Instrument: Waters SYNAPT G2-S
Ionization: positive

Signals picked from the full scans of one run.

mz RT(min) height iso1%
285.112 3.18 1.8e3 -
555.048 3.18 1.8e3 17
401.122 3.18 1.7e3 -
347.091 3.18 1.5e3 -
517.112 3.18 1.5e3 -
165.054 3.18 1.2e3 -
263.055 3.18 1.1e3 -
503.085 3.18 9.5e2 -
643.356 3.18 8.6e2 -
219.065 3.18 6.8e2 -
473.053 3.18 6.1e2 -
463.097 3.18 5.4e2 -
532.075 3.18 5.1e2 -
269.135 3.18 5.0e2 -
209.117 3.18 4.5e2 -
137.060 3.18 4.4e2 -
513.072 3.18 3.8e2 -
376.224 3.18 3.4e2 -
259.096 3.20 9.1e2 -
110.060 3.21 2.2e3 -
240.159 3.21 2.0e3 16
192.139 3.21 1.4e3 -
165.128 3.21 6.0e2 -
1170.543 3.21 5.6e2 -
598.977 3.21 3.5e2 -
138.056 3.21 2.7e2 -
121.101 3.23 2.8e3 -
135.117 3.23 1.5e3 -
294.110 3.23 8.6e2 -
119.086 3.23 7.7e2 -
191.143 3.23 6.6e2 -
145.102 3.23 6.4e2 -
966.111 3.23 5.1e2 -
220.133 3.23 4.8e2 -
233.116 3.23 4.0e2 -
376.220 3.23 3.9e2 -
425.178 3.23 3.8e2 -
311.146 3.23 3.5e2 -
135.081 3.23 3.4e2 -
294.100 3.23 3.0e2 -
173.132 3.23 2.9e2 -
118.065 3.23 2.7e2 -
235.133 3.26 1.1e3 22
966.774 3.26 8.2e2 -
189.128 3.26 6.4e2 -
217.122 3.26 6.4e2 -
106.066 3.26 5.2e2 -
649.856 3.26 4.8e2 -
267.138 3.26 4.0e2 -
225.148 3.26 3.2e2 -
266.138 3.28 1.3e3 -
192.102 3.28 7.1e2 -
207.139 3.28 4.4e2 -
256.154 3.29 4.2e3 -
396.111 3.29 1.8e3 -
771.459 3.29 1.8e3 -
412.142 3.29 1.7e3 -
149.097 3.29 7.9e2 -
151.075 3.29 2.7e2 -
459.128 3.31 4.6e3 -
477.102 3.31 1.3e3 -
181.122 3.31 1.2e3 -
216.138 3.31 9.5e2 -
280.152 3.31 6.6e2 -
653.815 3.31 5.2e2 -
325.025 3.31 5.0e2 -
177.055 3.31 5.0e2 -
147.117 3.31 4.8e2 -
258.169 3.31 4.1e2 -
227.059 3.33 2.6e3 12
211.094 3.33 1.2e3 -
287.091 3.33 1.0e3 -
161.060 3.33 9.0e2 -
227.176 3.33 5.7e2 -
233.077 3.33 4.6e2 -
243.030 3.33 4.1e2 -
385.182 3.33 3.8e2 -
145.029 3.33 3.8e2 -
199.180 3.33 3.6e2 -
133.065 3.33 3.6e2 -
251.127 3.33 3.4e2 -
146.097 3.33 2.8e2 -
134.097 3.35 3.5e3 -
360.165 3.35 2.4e3 -
197.128 3.35 1.8e3 -
194.066 3.35 1.2e3 -
427.088 3.35 1.1e3 -
209.049 3.35 4.5e2 -
797.721 3.35 3.8e2 -
365.120 3.36 3.4e3 17
271.060 3.36 1.9e3 -
307.117 3.36 1.9e3 -
167.107 3.36 5.3e2 -
125.987 3.36 4.2e2 -
295.150 3.36 3.1e2 -
460.210 3.38 1.2e3 -
541.802 3.38 1.1e3 52
358.222 3.38 8.3e2 33
686.111 3.40 8.7e2 109
797.391 3.40 3.6e2 -
549.890 3.40 2.9e2 -
686.363 3.41 2.0e3 42
549.493 3.41 1.6e3 -
519.111 3.41 1.4e3 -
609.328 3.41 1.0e3 57
549.693 3.41 6.4e2 -
1005.491 3.41 3.8e2 205
130.066 3.43 1.2e3 -
193.086 3.43 1.1e3 -
549.294 3.43 1.1e3 -
549.092 3.43 1.1e3 -
755.464 3.43 9.7e2 -
754.385 3.43 9.1e2 64
165.091 3.43 6.4e2 -
198.113 3.43 6.4e2 -
914.488 3.43 4.7e2 139
780.713 3.43 4.4e2 -
279.171 3.43 3.4e2 -
541.097 3.43 2.8e2 -
238.106 3.45 1.8e3 -
141.092 3.45 1.4e3 -
170.118 3.45 7.4e2 -
756.911 3.45 6.9e2 -
681.693 3.45 4.7e2 81
1171.064 3.45 3.4e2 -
743.397 3.47 3.5e3 85
736.129 3.47 1.9e3 -
980.836 3.47 1.4e3 144
735.881 3.47 1.2e3 100
936.655 3.47 1.2e3 -
508.179 3.47 1.1e3 -
936.855 3.47 1.0e3 -
778.913 3.47 7.3e2 62
736.629 3.47 6.8e2 -
1170.568 3.47 5.4e2 -
247.132 3.47 4.9e2 -
1170.821 3.47 4.2e2 -
233.141 3.48 4.6e3 -
201.115 3.48 4.5e3 18
234.148 3.48 3.0e3 -
209.117 3.48 1.7e3 -
218.118 3.48 1.3e3 -
936.449 3.48 8.1e2 -
204.138 3.48 8.0e2 -
356.242 3.48 7.5e2 -
144.082 3.48 6.4e2 -
454.290 3.48 5.5e2 56
762.063 3.48 5.2e2 -
643.318 3.48 5.2e2 -
937.060 3.48 4.9e2 -
651.302 3.48 3.4e2 -
252.122 3.48 3.4e2 -
150.092 3.50 3.9e3 -
235.133 3.50 8.3e2 -
761.394 3.50 5.0e2 -
181.086 3.50 4.2e2 -
385.184 3.50 3.2e2 -
275.125 3.50 2.9e2 -
780.543 3.50 2.9e2 177
342.054 3.53 3.4e3 21
335.022 3.53 2.1e3 24
382.047 3.53 6.0e2 -
413.141 3.53 5.2e2 -
360.065 3.53 4.9e2 -
197.117 3.53 4.0e2 -
374.253 3.53 3.6e2 -
593.601 3.53 2.8e2 -
256.069 3.55 1.9e3 -
278.136 3.55 1.2e3 -
354.136 3.55 8.4e2 -
252.161 3.55 4.1e2 -
105.070 3.55 3.5e2 -
163.075 3.55 3.4e2 -
395.204 3.55 3.1e2 -
655.027 3.55 2.7e2 -
541.095 3.56 3.9e3 22
256.154 3.56 3.5e3 -
133.101 3.56 2.2e3 -
211.169 3.56 1.7e3 -
119.086 3.56 1.3e3 -
238.144 3.56 1.3e3 -
193.158 3.56 1.3e3 -
163.112 3.56 8.2e2 -
387.201 3.56 8.1e2 -
210.149 3.56 6.8e2 -
181.122 3.56 6.7e2 -
617.091 3.56 6.0e2 -
121.102 3.56 5.3e2 -
523.114 3.56 3.8e2 -
471.151 3.56 3.6e2 -
485.181 3.56 2.9e2 -
425.151 3.58 1.3e3 -
759.884 3.58 4.5e2 -
233.151 3.58 4.2e2 -
336.027 3.58 3.7e2 -
278.050 3.58 2.9e2 -
413.994 3.58 2.9e2 -
254.138 3.60 2.0e3 16
153.091 3.60 1.6e3 -
179.107 3.60 1.5e3 -
